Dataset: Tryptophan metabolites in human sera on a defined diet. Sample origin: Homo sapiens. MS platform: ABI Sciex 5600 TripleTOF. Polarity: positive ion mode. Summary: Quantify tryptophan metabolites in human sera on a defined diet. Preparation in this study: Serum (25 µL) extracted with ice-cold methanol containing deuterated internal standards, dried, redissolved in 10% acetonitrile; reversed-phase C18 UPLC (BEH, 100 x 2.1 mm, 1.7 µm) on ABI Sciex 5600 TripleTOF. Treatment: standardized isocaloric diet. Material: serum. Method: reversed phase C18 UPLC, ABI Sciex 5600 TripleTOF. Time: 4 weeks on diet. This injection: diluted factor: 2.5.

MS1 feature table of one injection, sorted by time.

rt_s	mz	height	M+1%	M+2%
911	479.900	3.0e2	90	-
911	351.294	2.9e2	-	-
911	429.143	2.7e2	-	-
911	471.888	2.6e2	-	-
911	457.883	2.5e2	-	-
911	221.179	2.4e2	-	-
911	359.304	2.2e2	-	-
911	327.273	2.0e2	-	-
911	477.420	2.0e2	-	-
911	223.090	1.9e2	-	-
911	369.358	1.6e2	-	-
911	445.179	1.6e2	-	-
911	293.245	1.5e2	-	-
911	242.315	1.3e2	-	-
911	241.244	1.3e2	-	-
913	265.285	1.1e3	-	-
913	261.252	1.0e3	16	-
913	311.219	6.0e2	-	-
913	419.331	5.5e2	-	-
913	375.298	4.5e2	-	-
913	461.387	4.0e2	45	-
913	361.316	3.9e2	-	-
913	411.371	3.8e2	-	-
913	463.363	3.7e2	-	-
913	390.346	3.3e2	-	-
913	377.314	2.4e2	-	-
913	440.403	1.5e2	-	-
913	386.360	1.4e2	-	-
913	213.209	1.0e2	-	-
913	99.978	9.2e1	-	-
913	90.514	8.6e1	-	-
915	383.330	1.1e3	-	-
915	330.305	1.1e3	-	-
915	485.461	7.6e2	-	-
915	219.236	6.9e2	-	-
915	111.090	6.9e2	-	-
915	119.096	6.7e2	-	-
915	351.178	5.5e2	-	-
915	420.288	5.4e2	-	-
915	91.061	5.1e2	-	-
915	296.295	4.8e2	-	-
915	95.093	4.5e2	-	-
915	143.121	3.5e2	-	-
915	370.265	2.0e2	-	-
915	497.406	1.9e2	-	-
915	405.319	1.6e2	-	-
915	357.318	1.6e2	-	-
915	335.264	1.5e2	-	-
915	268.135	1.3e2	-	-
915	444.397	1.2e2	-	-
918	281.282	1.1e3	22	-
918	251.230	9.7e2	-	-
918	199.191	5.8e2	-	-
918	276.264	5.1e2	-	-
918	299.295	2.2e2	-	-
918	449.380	2.1e2	-	-
918	399.357	1.6e2	-	-
920	209.214	1.1e3	-	-
920	227.227	9.1e2	-	-
920	229.170	7.8e2	-	-
920	191.200	4.6e2	-	-
920	385.358	4.0e2	-	-
920	447.405	3.7e2	-	-
920	421.386	3.0e2	-	-
920	270.313	2.5e2	-	-
920	171.156	1.3e2	-	-
920	339.256	9.7e1	-	-
922	389.316	1.1e3	26	-
922	365.316	9.1e2	-	-
922	438.351	8.8e2	-	-
922	347.303	7.9e2	-	-
922	459.367	7.5e2	-	-
922	117.081	7.1e2	-	-
922	491.436	6.3e2	-	-
922	437.387	5.9e2	-	-
922	249.214	4.9e2	-	-
922	310.348	3.9e2	-	-
922	383.342	3.8e2	-	-
922	359.345	3.1e2	-	-
922	334.314	2.8e2	-	-
922	439.400	2.3e2	-	-
922	447.158	2.0e2	-	-
922	384.374	2.0e2	-	-
922	423.364	1.7e2	-	-
922	341.313	1.7e2	-	-
922	363.298	1.7e2	-	-
922	479.401	1.5e2	-	-
922	448.403	1.4e2	-	-
922	382.340	1.3e2	-	-
925	453.342	6.4e2	-	-
925	485.390	5.2e2	-	-
925	158.134	4.6e2	-	-
925	128.120	2.1e2	-	-
925	339.310	1.9e2	-	-
925	312.291	1.6e2	-	-
925	351.223	1.3e2	-	-
925	403.144	1.1e2	-	-
925	467.429	1.1e2	-	-
925	443.295	9.3e1	-	-
927	242.277	7.7e2	-	-
929	367.341	4.0e2	-	-
929	111.126	2.0e2	-	-
929	491.399	1.3e2	-	-
932	433.388	9.1e2	-	-
932	237.249	5.8e2	-	-
932	269.279	3.3e2	-	-
932	104.116	3.1e2	-	-
932	380.296	2.0e2	-	-
932	478.386	1.3e2	-	-
932	312.364	1.3e2	-	-
932	182.982	8.8e1	-	-
932	53.847	6.8e1	-	-
934	435.329	4.9e2	-	-
934	327.242	2.4e2	-	-
934	343.307	2.2e2	-	-
934	301.178	1.8e2	-	-
934	234.119	1.3e2	-	-
934	251.154	1.2e2	-	-
934	187.081	1.1e2	-	-
936	228.222	9.2e2	-	-
936	444.389	6.5e2	-	-
936	468.450	5.6e2	-	-
936	437.290	5.1e2	-	-
936	454.338	4.3e2	-	-
936	451.421	3.0e2	-	-
936	407.387	2.6e2	-	-
936	424.418	2.5e2	-	-
936	283.205	2.5e2	-	-
936	241.281	2.2e2	-	-
936	220.205	1.9e2	-	-
936	266.208	1.7e2	-	-
936	211.193	1.5e2	-	-
936	329.200	1.3e2	-	-
936	211.134	9.5e1	-	-
936	315.270	9.5e1	-	-
938	279.267	3.5e2	-	-
938	188.074	1.4e2	-	-
938	84.965	1.3e2	-	-
938	237.138	9.9e1	-	-
938	197.176	9.7e1	-	-
938	94.073	7.7e1	-	-
941	331.305	1.0e3	20	-
941	352.290	9.7e2	-	-
941	411.299	2.0e2	-	-
941	359.338	2.0e2	-	-
941	497.404	1.1e2	-	-
941	164.160	1.0e2	-	-
943	495.194	2.7e2	-	-
945	323.295	1.5e2	-	-
945	317.249	1.4e2	-	-
948	223.195	6.9e2	-	-
948	466.237	5.3e2	-	-
948	319.340	5.1e2	-	-
948	238.245	3.7e2	-	-
948	381.314	3.6e2	-	-
948	490.426	2.5e2	-	-
948	365.184	2.0e2	-	-
948	433.350	1.5e2	-	-
948	357.192	1.4e2	-	-
948	350.296	1.2e2	-	-
950	393.137	9.3e2	-	-
950	493.177	8.9e2	-	-
950	311.296	6.8e2	-	-
950	338.383	4.6e2	-	-
950	237.249	4.3e2	-	-
950	255.263	2.8e2	-	-
950	483.432	2.4e2	-	-
950	219.236	2.1e2	-	-
950	154.139	1.8e2	-	-
950	307.300	1.8e2	-	-
950	221.215	1.6e2	-	-
950	200.187	1.6e2	-	-
950	382.239	1.5e2	-	-
950	340.326	1.4e2	-	-
950	435.365	1.4e2	-	-
950	177.183	1.3e2	-	-
950	266.286	1.3e2	-	-
950	457.351	1.1e2	-	-
950	352.356	9.2e1	-	-
952	297.277	1.1e3	24	-
952	409.348	9.6e2	-	-
952	465.419	6.3e2	-	-
952	285.314	3.5e2	-	-
952	462.394	2.6e2	-	-
952	431.406	2.4e2	-	-
952	301.181	2.1e2	-	-
952	489.389	1.9e2	-	-
952	339.256	1.7e2	-	-
952	315.292	1.7e2	-	-
952	269.280	1.7e2	-	-
952	331.302	1.6e2	-	-
952	327.120	1.3e2	-	-
952	425.273	1.2e2	-	-
952	271.294	1.1e2	-	-
952	331.250	1.1e2	-	-
952	403.142	9.1e1	-	-
955	468.364	4.8e2	-	-
955	399.335	2.5e2	-	-
957	423.326	1.1e3	-	-
957	235.233	3.9e2	-	-
957	445.387	3.8e2	-	-
957	253.246	3.6e2	-	-
957	251.211	1.9e2	-	-
957	469.400	1.9e2	-	-
957	464.406	1.7e2	-	-
957	319.300	1.4e2	-	-
957	327.182	1.4e2	-	-
957	372.367	1.0e2	-	-
957	337.312	9.9e1	-	-
959	366.309	1.1e3	-	-
959	156.154	6.4e2	16	-
959	320.295	3.7e2	-	-
959	151.163	2.8e2	-	-
959	149.148	2.8e2	-	-
959	421.384	2.8e2	-	-
959	361.319	2.7e2	-	-
959	450.429	2.6e2	-	-
959	217.220	2.6e2	-	-
959	385.232	1.8e2	-	-
959	432.338	1.7e2	-	-
959	167.160	1.6e2	-	-
959	358.347	1.5e2	-	-
959	171.173	1.5e2	-	-
959	267.153	1.5e2	-	-
959	301.113	1.4e2	-	-
959	306.199	1.3e2	-	-
959	309.169	1.1e2	-	-
961	441.355	1.1e3	32	-
961	198.207	8.9e2	14	-
961	184.190	8.5e2	-	-
961	170.172	6.8e2	-	-
961	165.181	6.4e2	-	-
961	224.227	6.4e2	-	-
961	399.276	5.6e2	-	-
961	261.176	5.3e2	-	-
961	281.158	5.2e2	-	-
961	142.137	4.8e2	-	-
961	401.315	4.2e2	-	-
961	128.119	3.1e2	-	-
961	212.225	3.0e2	-	-
961	437.394	2.4e2	-	-
961	123.128	2.4e2	-	-
961	189.185	2.3e2	-	-
961	301.327	2.2e2	-	-
961	267.300	2.0e2	-	-
961	349.280	1.8e2	-	-
961	161.150	1.7e2	-	-
961	345.321	1.6e2	-	-
961	338.222	1.5e2	-	-
961	395.327	1.5e2	-	-
961	165.146	1.4e2	-	-
961	330.286	1.1e2	-	-
961	213.172	9.2e1	-	-
964	210.209	6.2e2	-	-
964	489.421	5.6e2	-	-
964	179.199	5.6e2	-	-
964	364.262	5.3e2	-	-
964	381.347	4.5e2	-	-
964	196.192	4.1e2	-	-
964	399.360	3.9e2	-	-
964	373.322	3.5e2	-	-
964	469.143	3.4e2	-	-
964	163.165	2.9e2	-	-
964	182.174	2.8e2	-	-
964	417.358	2.6e2	-	-
964	168.156	2.3e2	-	-
964	400.374	2.0e2	-	-
964	262.441	1.9e2	-	-
964	286.317	1.5e2	-	-
964	291.269	1.4e2	-	-
964	389.310	1.4e2	-	-
964	351.225	1.3e2	-	-
964	257.278	1.2e2	-	-
964	203.201	1.2e2	-	-
964	339.224	9.7e1	-	-
966	159.626	7.6e2	23	-
966	385.203	2.9e2	-	-
966	336.226	2.3e2	-	-
966	213.137	2.0e2	-	-
966	295.187	1.8e2	-	-
966	97.110	1.3e2	-	-
968	150.143	3.4e2	-	-
968	69.049	2.9e2	-	-
968	301.177	2.5e2	-	-
968	61.044	2.3e2	-	-
968	229.170	2.0e2	-	-
968	99.977	1.9e2	-	-
968	139.125	1.7e2	-	-
968	395.378	1.7e2	-	-
968	367.220	1.6e2	-	-
968	325.361	1.4e2	-	-
968	262.182	1.3e2	-	-
971	124.098	1.0e3	-	-
971	108.090	7.4e2	-	-
971	80.055	6.7e2	-	-
971	98.970	6.5e2	-	-
971	186.078	6.2e2	19	-
971	114.102	5.8e2	-	-
971	449.420	5.4e2	-	-
971	218.130	5.0e2	-	-
971	300.183	4.7e2	-	-
971	124.976	4.4e2	-	-
971	493.377	4.1e2	-	-
971	194.138	3.8e2	-	-
971	367.347	3.8e2	-	-
971	173.097	3.8e2	-	-
971	277.249	3.3e2	-	-
971	136.125	3.3e2	-	-
971	167.088	3.2e2	-	-
971	393.258	2.9e2	-	-
971	253.210	2.9e2	-	-
971	207.197	2.8e2	-	-
971	325.312	2.7e2	-	-
971	477.377	2.7e2	-	-
971	126.972	2.6e2	-	-
971	172.152	2.5e2	-	-
971	100.965	2.5e2	-	-
971	151.128	2.5e2	-	-
971	118.097	2.4e2	-	-
971	143.973	2.2e2	-	-
971	293.245	2.1e2	-	-
971	273.201	2.1e2	-	-
971	136.075	2.0e2	-	-
971	97.961	1.9e2	-	-
971	220.137	1.8e2	-	-
971	119.096	1.8e2	-	-
971	155.122	1.8e2	-	-
971	326.418	1.7e2	-	-
971	323.187	1.7e2	-	-
971	125.106	1.7e2	-	-
971	226.977	1.7e2	-	-
971	178.179	1.7e2	-	-
971	221.140	1.6e2	-	-
971	115.105	1.6e2	-	-
971	258.128	1.6e2	-	-
971	158.979	1.5e2	-	-
971	215.150	1.5e2	-	-
971	123.092	1.3e2	-	-
971	137.109	1.3e2	-	-
971	245.106	1.3e2	-	-
971	97.072	1.3e2	-	-
971	94.073	1.3e2	-	-
971	325.204	1.2e2	-	-
971	243.151	1.2e2	-	-
971	363.297	1.2e2	-	-
971	101.972	1.1e2	-	-
973	240.224	5.5e2	-	-
973	69.999	2.5e2	-	-
973	90.514	2.2e2	-	-
973	351.348	1.6e2	-	-
973	371.210	1.5e2	-	-
973	193.143	1.4e2	-	-
973	92.044	9.8e1	-	-
973	84.051	7.8e1	-	-
975	379.331	1.1e3	-	-
975	266.204	8.3e2	-	-
975	334.313	8.1e2	-	-
975	209.178	4.9e2	-	-
975	244.220	4.8e2	-	-
975	401.318	4.2e2	-	-
975	211.193	4.2e2	-	-
975	269.132	4.0e2	-	-
975	208.193	3.6e2	-	-
975	270.310	2.6e2	-	-
975	455.385	2.0e2	-	-
975	347.337	9.0e1	-	-
978	193.180	3.9e2	-	-
978	175.167	3.6e2	-	-
978	173.151	3.4e2	-	-
978	284.329	1.7e2	-	-
978	384.349	1.1e2	-	-
978	54.036	1.0e2	-	-
978	233.120	8.4e1	-	-
980	431.333	2.7e2	-	-
980	475.400	1.4e2	-	-
980	253.173	1.3e2	-	-
980	157.100	1.0e2	-	-
982	261.173	5.8e2	-	-
982	285.256	5.4e2	-	-
982	214.205	5.3e2	-	-
982	345.280	2.9e2	-	-
982	252.186	2.2e2	-	-
982	325.252	2.1e2	-	-
982	401.352	1.7e2	-	-
982	466.419	1.6e2	-	-
982	323.298	1.6e2	-	-
982	251.155	1.5e2	-	-
982	237.196	9.8e1	-	-
984	299.294	4.8e2	-	-
984	239.266	4.6e2	-	-
984	307.191	2.1e2	-	-
984	270.314	1.4e2	-	-
984	207.160	9.7e1	-	-
984	271.294	7.9e1	-	-
987	375.338	7.6e2	-	-
987	415.329	7.5e2	28	-
987	435.450	6.2e2	-	-
987	333.318	5.9e2	-	-
987	313.276	5.1e2	-	-
987	475.448	3.9e2	-	-
